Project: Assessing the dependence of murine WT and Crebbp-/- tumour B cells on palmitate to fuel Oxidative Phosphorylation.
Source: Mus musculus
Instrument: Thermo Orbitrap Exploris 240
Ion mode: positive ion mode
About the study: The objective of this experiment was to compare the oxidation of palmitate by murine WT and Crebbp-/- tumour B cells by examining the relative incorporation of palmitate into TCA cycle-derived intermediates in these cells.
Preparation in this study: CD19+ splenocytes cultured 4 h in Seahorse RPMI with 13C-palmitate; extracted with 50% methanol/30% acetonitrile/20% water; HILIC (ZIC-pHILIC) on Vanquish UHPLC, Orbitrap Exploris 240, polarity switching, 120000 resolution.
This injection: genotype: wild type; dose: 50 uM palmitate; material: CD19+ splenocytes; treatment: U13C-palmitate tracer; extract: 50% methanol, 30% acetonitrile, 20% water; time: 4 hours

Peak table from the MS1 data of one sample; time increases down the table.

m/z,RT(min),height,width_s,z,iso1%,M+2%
164.029,7.18,5.6e4,7,-,-,-
240.123,7.18,5.0e4,44,-,-,-
237.076,7.18,5.0e4,31,-,-,-
405.199,7.19,2.8e5,31,1,24,-
461.139,7.19,1.0e5,32,-,-,-
474.162,7.19,5.5e4,10,-,-,-
336.613,7.19,5.1e4,31,-,-,-
128.954,7.19,4.5e4,18,-,-,-
226.994,7.19,4.5e4,14,-,-,-
158.081,7.21,5.6e4,41,-,-,-
290.072,7.21,4.4e4,34,-,-,-
154.086,7.22,5.1e4,42,-,-,-
400.887,7.22,4.7e4,22,-,-,-
95.061,7.24,8.5e5,7,-,-,-
280.092,7.24,9.5e4,8,-,-,-
104.073,7.24,7.3e4,9,-,-,-
276.192,7.26,4.1e5,10,1,14,-
487.279,7.26,1.5e5,9,1,23,-
109.076,7.26,6.2e4,24,-,-,-
421.174,7.26,4.6e4,21,-,-,-
212.103,7.27,3.9e5,7,-,-,-
381.074,7.27,1.2e5,5,-,-,-
106.075,7.27,6.3e4,23,-,-,-
370.186,7.27,4.8e4,42,-,-,-
570.180,7.29,3.3e5,6,1,19,16
169.986,7.29,2.6e5,6,-,-,-
176.092,7.29,9.1e4,38,-,-,-
695.195,7.29,6.0e4,5,-,-,-
402.128,7.29,4.7e4,5,-,-,-
484.107,7.30,5.6e5,6,1,15,-
359.092,7.30,1.3e5,7,-,-,-
191.103,7.30,1.1e5,9,-,-,-
673.212,7.30,9.2e4,4,-,-,-
315.123,7.30,5.4e4,84,-,-,-
148.004,7.32,4.1e5,15,-,-,-
574.095,7.32,2.4e5,10,1,20,-
578.274,7.32,1.4e5,56,1,29,-
295.000,7.32,7.6e4,6,-,-,-
317.154,7.32,6.4e4,52,-,-,-
230.175,7.32,5.7e4,45,-,-,-
255.232,7.32,5.5e4,70,-,-,-
100.074,7.32,4.5e4,13,-,-,-
212.089,7.33,7.1e5,6,-,-,-
398.033,7.33,6.6e5,18,-,-,-
587.139,7.33,3.7e5,18,-,-,-
859.151,7.33,2.8e5,6,1,31,27
462.125,7.33,2.3e5,19,-,-,-
609.122,7.33,1.9e5,6,-,-,-
212.053,7.33,1.0e5,32,-,-,-
691.100,7.33,9.4e4,4,-,-,-
388.342,7.33,6.2e4,108,-,-,-
795.060,7.33,5.7e4,4,-,-,-
122.097,7.35,3.9e5,216,-,-,-
337.110,7.35,2.1e5,19,-,-,-
628.592,7.35,1.6e5,4,-,-,-
585.556,7.35,1.0e5,15,-,-,-
297.160,7.35,8.2e4,67,-,-,-
589.135,7.35,6.8e4,16,-,-,-
837.169,7.35,6.3e4,16,-,-,-
854.196,7.35,6.1e4,13,-,-,-
380.174,7.35,5.8e4,16,-,-,-
648.063,7.36,3.6e5,14,1,24,-
712.154,7.36,3.5e5,15,1,25,27
395.025,7.36,1.2e5,12,-,-,-
387.036,7.36,9.7e4,13,-,-,-
377.055,7.36,7.4e4,12,-,-,-
438.061,7.36,5.8e4,4,-,-,-
189.087,7.36,5.2e4,9,-,-,-
201.112,7.36,4.6e4,43,-,-,-
213.092,7.38,2.3e5,64,-,-,-
108.011,7.38,1.3e5,9,-,-,-
168.069,7.38,1.2e5,61,-,-,-
705.615,7.38,1.1e5,7,-,-,-
898.092,7.38,9.8e4,9,-,-,-
215.103,7.38,8.7e4,13,-,-,-
688.589,7.38,7.5e4,6,-,-,-
763.086,7.38,6.4e4,5,-,-,-
226.994,7.38,6.2e4,26,-,-,-
457.532,7.38,5.8e4,6,-,-,-
709.091,7.38,5.7e4,7,-,-,-
252.035,7.38,4.6e4,6,-,-,-
97.040,7.38,4.6e4,62,-,-,-
518.093,7.39,3.9e5,11,1,13,-
768.122,7.39,3.5e5,7,1,63,24
698.100,7.39,2.1e5,5,2,51,-
822.116,7.39,1.8e5,6,1,52,-
830.629,7.39,1.7e5,7,2,59,-
637.072,7.39,1.7e5,9,2,50,-
774.080,7.39,1.7e5,14,-,-,-
811.159,7.39,1.6e5,6,2,50,-
768.623,7.39,1.6e5,6,2,143,-
364.117,7.39,1.3e5,30,-,-,-
770.600,7.39,1.3e5,8,1,66,-
167.049,7.39,1.2e5,9,-,-,-
643.107,7.39,1.1e5,9,-,-,-
393.078,7.39,1.1e5,9,-,-,-
833.107,7.39,8.6e4,6,1,76,-
887.101,7.39,8.1e4,6,1,74,-
751.129,7.39,7.8e4,9,-,-,-
708.093,7.39,7.5e4,7,2,61,-
332.149,7.39,7.0e4,46,-,-,-
394.190,7.39,6.7e4,18,-,-,-
388.034,7.39,6.6e4,9,-,-,-
762.086,7.39,5.9e4,8,2,106,-
398.021,7.39,5.4e4,15,-,-,-
169.097,7.39,5.2e4,6,-,-,-
198.128,7.39,4.8e4,8,-,-,-
143.049,7.41,6.7e5,10,-,-,-
751.096,7.41,5.1e5,7,1,18,22
876.110,7.41,4.2e5,8,1,24,28
697.101,7.41,2.6e5,7,2,52,-
775.073,7.41,2.2e5,14,-,-,-
699.579,7.41,2.2e5,6,1,58,-
127.021,7.41,1.9e5,8,-,-,-
193.161,7.41,1.7e5,4,-,-,-
378.047,7.41,1.7e5,11,-,-,-
759.609,7.41,1.1e5,5,1,42,-
132.062,7.41,1.0e5,7,-,-,-
885.622,7.41,1.0e5,5,-,-,-
884.623,7.41,1.0e5,5,-,-,-
822.617,7.41,8.9e4,4,2,107,-
711.568,7.41,7.9e4,10,-,-,-
895.613,7.41,7.7e4,5,-,-,-
813.605,7.41,7.3e4,6,-,-,-
757.139,7.41,6.8e4,8,-,-,-
325.143,7.41,5.8e4,8,-,-,-
565.188,7.41,5.5e4,18,-,-,-
132.102,7.41,5.5e4,7,-,-,-
210.043,7.41,4.5e4,10,-,-,-
133.063,7.43,1.2e5,7,-,-,-
174.087,7.43,1.0e5,27,-,-,-
835.585,7.43,8.4e4,8,1,69,-
813.637,7.43,8.0e4,9,-,-,-
700.080,7.43,7.7e4,8,-,-,-
689.089,7.43,6.9e4,5,-,-,-
76.076,7.43,5.4e4,22,-,-,-
707.563,7.43,5.0e4,6,-,-,-
270.148,7.43,4.8e4,9,-,-,-
526.432,7.43,4.7e4,73,-,-,-
225.185,7.43,4.7e4,73,-,-,-
366.133,7.43,4.4e4,10,-,-,-
95.061,7.44,9.1e5,17,-,-,-
212.088,7.44,7.4e5,33,-,-,-
86.060,7.44,7.3e5,17,-,-,-
126.019,7.44,2.1e5,5,-,-,-
893.137,7.44,2.1e5,7,1,41,25
126.024,7.44,1.7e5,7,-,-,-
507.110,7.44,1.5e5,10,-,-,-
212.052,7.44,1.1e5,22,-,-,-
212.137,7.44,1.1e5,18,-,-,-
114.055,7.44,1.1e5,10,-,-,-
824.594,7.44,1.0e5,10,2,78,-
638.070,7.44,7.4e4,8,-,-,-
769.621,7.44,6.5e4,7,2,129,-
604.130,7.44,5.9e4,13,-,-,-
629.079,7.44,5.3e4,8,-,-,-
243.134,7.44,5.2e4,91,-,-,-
777.070,7.44,4.8e4,6,-,-,-
422.184,7.44,4.7e4,17,-,-,-
236.128,7.44,4.6e4,50,-,-,-
149.060,7.44,4.6e4,60,-,-,-
126.002,7.44,4.4e4,5,-,-,-
184.073,7.46,7.8e5,6,-,-,-
118.086,7.46,7.3e5,15,-,-,-
144.982,7.46,2.2e5,33,-,-,-
362.084,7.46,1.9e5,9,-,-,-
127.019,7.46,1.1e5,10,-,-,-
188.092,7.46,7.9e4,71,-,-,-
126.026,7.46,7.0e4,11,-,-,-
288.144,7.46,7.0e4,55,-,-,-
514.276,7.46,6.4e4,10,-,-,-
257.080,7.46,6.2e4,7,-,-,-
360.181,7.46,5.7e4,34,-,-,-
251.201,7.46,4.7e4,12,-,-,-
294.134,7.46,4.7e4,13,-,-,-
172.097,7.46,4.6e4,8,-,-,-
187.097,7.46,4.6e4,34,-,-,-
593.183,7.46,4.3e4,7,-,-,-
773.078,7.47,8.0e5,14,-,-,-
213.095,7.47,6.2e5,112,-,-,-
212.084,7.47,1.5e5,14,-,-,-
632.124,7.47,1.3e5,10,-,-,-
224.128,7.47,1.1e5,73,-,-,-
212.110,7.47,1.1e5,7,-,-,-
270.010,7.47,8.8e4,6,-,-,-
284.107,7.47,7.6e4,12,-,-,-
645.054,7.47,7.4e4,9,-,-,-
259.107,7.47,7.1e4,9,-,-,-
104.107,7.47,6.7e4,22,-,-,-
479.115,7.47,5.9e4,17,-,-,-
182.190,7.47,5.8e4,36,-,-,-
586.057,7.47,5.1e4,12,-,-,-
332.517,7.47,5.1e4,11,-,-,-
440.061,7.47,5.1e4,6,-,-,-
715.129,7.47,4.9e4,6,-,-,-
151.131,7.47,4.5e4,21,-,-,-
361.088,7.47,4.4e4,12,-,-,-
175.123,7.49,5.3e5,25,-,-,-
469.198,7.49,1.3e5,12,-,-,-
465.099,7.49,1.1e5,7,-,-,-
710.570,7.49,1.1e5,6,-,-,-
198.124,7.49,1.1e5,15,-,-,-
650.059,7.49,7.2e4,15,-,-,-
588.142,7.49,7.2e4,18,-,-,-
92.062,7.49,6.9e4,6,-,-,-
329.280,7.49,6.5e4,22,-,-,-
330.010,7.49,5.9e4,23,-,-,-
523.048,7.50,6.7e5,16,1,9,17
212.100,7.50,5.8e5,31,-,-,-
336.088,7.50,1.7e5,9,-,-,-
258.119,7.50,9.1e4,5,-,-,-
796.643,7.50,5.6e4,6,-,-,-
118.086,7.52,7.2e5,4,-,-,-
734.136,7.52,2.5e5,7,1,30,-
859.151,7.52,2.4e5,8,1,34,-
413.999,7.52,1.3e5,11,-,-,-
245.107,7.52,1.2e5,7,-,-,-
753.606,7.52,8.9e4,7,-,-,-
215.070,7.52,8.1e4,8,-,-,-
438.061,7.52,8.0e4,7,-,-,-
132.082,7.52,6.6e4,8,-,-,-
545.030,7.52,6.4e4,6,-,-,-
194.102,7.52,6.3e4,12,-,-,-
246.091,7.52,5.5e4,7,-,-,-
149.023,7.52,4.7e4,15,-,-,-
216.095,7.52,4.4e4,25,-,-,-
184.073,7.53,7.3e5,7,-,-,-
230.096,7.53,7.1e5,9,1,10,-
343.164,7.53,3.6e5,9,1,16,-
566.084,7.53,9.7e4,6,-,-,-
400.029,7.53,9.6e4,10,-,-,-
671.628,7.53,9.4e4,6,-,-,-
795.059,7.53,8.6e4,9,-,-,-
673.213,7.53,7.3e4,15,-,-,-
399.037,7.53,7.1e4,18,-,-,-
186.106,7.53,5.7e4,7,-,-,-
93.065,7.53,5.3e4,10,-,-,-
384.214,7.53,4.9e4,28,-,-,-
133.074,7.55,3.4e5,8,-,-,-
609.122,7.55,1.9e5,7,-,-,-
420.015,7.55,1.6e5,7,-,-,-
146.980,7.55,1.2e5,29,-,-,-
273.019,7.55,1.2e5,12,-,-,-
128.082,7.55,1.1e5,99,-,-,-
295.001,7.55,9.5e4,11,-,-,-
114.066,7.55,5.9e4,14,-,-,-
820.209,7.55,5.4e4,7,-,-,-
271.227,7.55,5.2e4,16,-,-,-
265.166,7.55,4.5e4,13,-,-,-
95.061,7.56,8.8e5,14,-,-,-
118.086,7.56,7.3e5,9,-,-,-
148.004,7.56,4.6e5,11,-,-,-
280.092,7.56,1.6e5,8,-,-,-
441.184,7.56,1.4e5,8,-,-,-
546.614,7.56,8.8e4,6,-,-,-
206.139,7.56,6.5e4,36,-,-,-
484.107,7.58,6.8e5,10,1,11,12
147.076,7.58,4.1e5,5,-,-,-
506.088,7.58,1.4e5,8,-,-,-
589.650,7.58,5.4e4,7,-,-,-
316.983,7.58,4.9e4,7,-,-,-
481.098,7.58,4.8e4,5,-,-,-
253.180,7.58,4.6e4,11,-,-,-
156.077,7.59,8.1e5,29,1,7,-
359.092,7.59,2.2e5,12,-,-,-
527.143,7.59,8.5e4,7,-,-,-
695.195,7.59,7.5e4,9,-,-,-
500.071,7.59,7.0e4,11,-,-,-
262.144,7.59,5.0e4,79,-,-,-
154.086,7.59,4.8e4,13,-,-,-
169.986,7.61,3.5e5,13,-,-,-
381.074,7.61,1.4e5,12,-,-,-
204.995,7.61,7.3e4,19,-,-,-
122.081,7.61,6.5e4,19,-,-,-
464.636,7.61,5.7e4,6,-,-,-
528.070,7.61,4.9e4,8,-,-,-
283.165,7.61,4.8e4,14,-,-,-
100.039,7.61,4.4e4,11,-,-,-
570.180,7.63,3.4e5,12,1,22,16
405.200,7.63,2.7e5,19,1,22,-
246.022,7.63,5.7e4,17,-,-,-
447.691,7.63,5.3e4,24,-,-,-
129.066,7.64,2.0e5,15,-,-,-
446.169,7.64,2.0e5,23,1,19,-
193.095,7.64,1.2e5,14,-,-,-
170.058,7.64,1.2e5,11,-,-,-
447.161,7.64,1.2e5,22,-,-,-
616.288,7.64,4.5e4,13,-,-,-
321.115,7.66,7.1e4,9,-,-,-
290.035,7.66,6.5e4,12,-,-,-
461.139,7.67,1.3e5,18,-,-,-
217.129,7.69,6.3e5,9,1,8,-
212.089,7.69,4.2e5,17,-,-,-
110.027,7.69,3.4e5,8,-,-,-
106.086,7.69,2.1e5,12,-,-,-
256.059,7.69,6.4e4,16,-,-,-
592.162,7.69,5.9e4,16,-,-,-
421.174,7.69,5.4e4,18,-,-,-
166.975,7.69,5.0e4,10,-,-,-
184.073,7.70,8.9e5,9,-,-,-
406.189,7.70,9.0e4,9,-,-,-
110.071,7.70,6.9e4,22,-,-,-
856.242,7.70,5.7e4,14,-,-,-
275.091,7.70,5.3e4,12,-,-,-
511.733,7.70,4.4e4,18,-,-,-
175.123,7.72,4.7e5,28,-,-,-
219.136,7.72,2.2e5,9,-,-,-
147.071,7.72,1.2e5,6,-,-,-
291.069,7.72,1.1e5,14,-,-,-
302.139,7.72,5.0e4,223,-,-,-
146.081,7.72,5.0e4,12,-,-,-
194.085,7.74,9.3e5,5,-,-,-
656.253,7.74,2.1e5,16,-,-,-
212.033,7.74,6.6e4,11,-,-,-
128.954,7.74,5.7e4,11,-,-,-
427.154,7.74,4.4e4,14,-,-,-
147.072,7.75,1.9e5,3,-,-,-
339.621,7.75,1.5e5,18,-,-,-
150.086,7.75,1.4e5,5,-,-,-
193.161,7.75,1.1e5,9,-,-,-
405.190,7.75,7.2e4,16,-,-,-
119.070,7.75,5.7e4,28,-,-,-
855.641,7.75,5.2e4,6,-,-,-
193.663,7.75,4.9e4,12,-,-,-
316.285,7.75,4.3e4,86,-,-,-
147.072,7.77,2.4e5,8,-,-,-
251.103,7.77,5.3e4,16,-,-,-
148.060,7.78,2.3e5,4,-,-,-
189.123,7.78,2.2e5,11,-,-,-
402.128,7.78,1.9e5,11,-,-,-
856.142,7.78,9.2e4,6,-,-,-
331.093,7.78,6.6e4,5,-,-,-
396.111,7.78,6.2e4,9,-,-,-
147.051,7.78,5.7e4,6,-,-,-
505.161,7.78,5.6e4,7,-,-,-
210.072,7.78,5.4e4,10,-,-,-
657.256,7.78,5.0e4,15,-,-,-
666.132,7.78,4.9e4,7,-,-,-
199.133,7.78,4.8e4,17,-,-,-
118.086,7.80,7.1e5,17,-,-,-
380.146,7.80,2.7e5,9,1,15,-
192.138,7.80,2.5e5,82,1,15,-
193.161,7.80,1.8e5,5,-,-,-
151.090,7.80,1.6e5,9,-,-,-
225.054,7.80,1.0e5,11,-,-,-
226.050,7.80,9.4e4,8,-,-,-
315.301,7.80,8.6e4,62,-,-,-
323.175,7.80,5.5e4,21,-,-,-
216.123,7.80,5.5e4,38,-,-,-
256.166,7.80,5.2e4,75,-,-,-
201.112,7.80,5.1e4,22,-,-,-
101.071,7.81,5.4e5,11,-,-,-
191.040,7.81,3.6e5,10,-,-,-
236.073,7.81,2.2e5,33,-,-,-
223.144,7.81,2.1e5,59,-,-,-
855.841,7.81,1.7e5,10,-,-,-
87.055,7.81,1.3e5,5,-,-,-
152.032,7.81,1.3e5,10,-,-,-
367.165,7.81,7.9e4,26,-,-,-
340.154,7.81,5.4e4,11,-,-,-
315.128,7.83,1.9e5,8,-,-,-
150.087,7.83,1.9e5,7,-,-,-
293.146,7.83,1.4e5,7,-,-,-
170.062,7.83,1.3e5,9,-,-,-
152.093,7.83,1.3e5,9,-,-,-
151.048,7.83,1.2e5,12,-,-,-
131.047,7.83,6.2e4,7,-,-,-
405.173,7.83,4.6e4,26,-,-,-
340.123,7.83,4.4e4,17,-,-,-
148.074,7.85,3.9e5,11,-,-,-
147.073,7.85,3.4e5,6,-,-,-
185.032,7.85,2.0e5,10,-,-,-
147.083,7.85,7.9e4,7,-,-,-
147.052,7.85,6.7e4,8,-,-,-
423.647,7.85,5.3e4,6,-,-,-
529.287,7.85,5.2e4,10,-,-,-
323.094,7.85,4.7e4,7,-,-,-
416.028,7.86,8.5e4,21,-,-,-
301.112,7.86,8.1e4,6,-,-,-
434.039,7.86,5.9e4,21,-,-,-
317.077,7.86,5.1e4,8,-,-,-
312.326,7.86,5.0e4,55,-,-,-
388.113,7.88,1.7e5,7,-,-,-
146.092,7.88,1.5e5,10,-,-,-
289.140,7.88,5.3e4,86,-,-,-
147.081,7.89,2.2e5,12,-,-,-
147.073,7.89,2.0e5,4,-,-,-
426.048,7.89,1.1e5,13,-,-,-
303.061,7.89,6.6e4,6,-,-,-
252.049,7.89,5.7e4,21,-,-,-
88.039,7.89,4.9e4,9,-,-,-
686.201,7.89,4.7e4,31,-,-,-
287.096,7.89,4.6e4,6,-,-,-
155.043,7.91,6.6e5,8,1,4,-
177.025,7.91,3.7e5,9,-,-,-
344.149,7.91,3.4e5,9,1,14,-
87.055,7.91,3.0e5,8,1,14,-
116.034,7.91,9.1e4,8,-,-,-
132.102,7.91,8.1e4,21,-,-,-
192.159,7.91,5.0e4,38,-,-,-
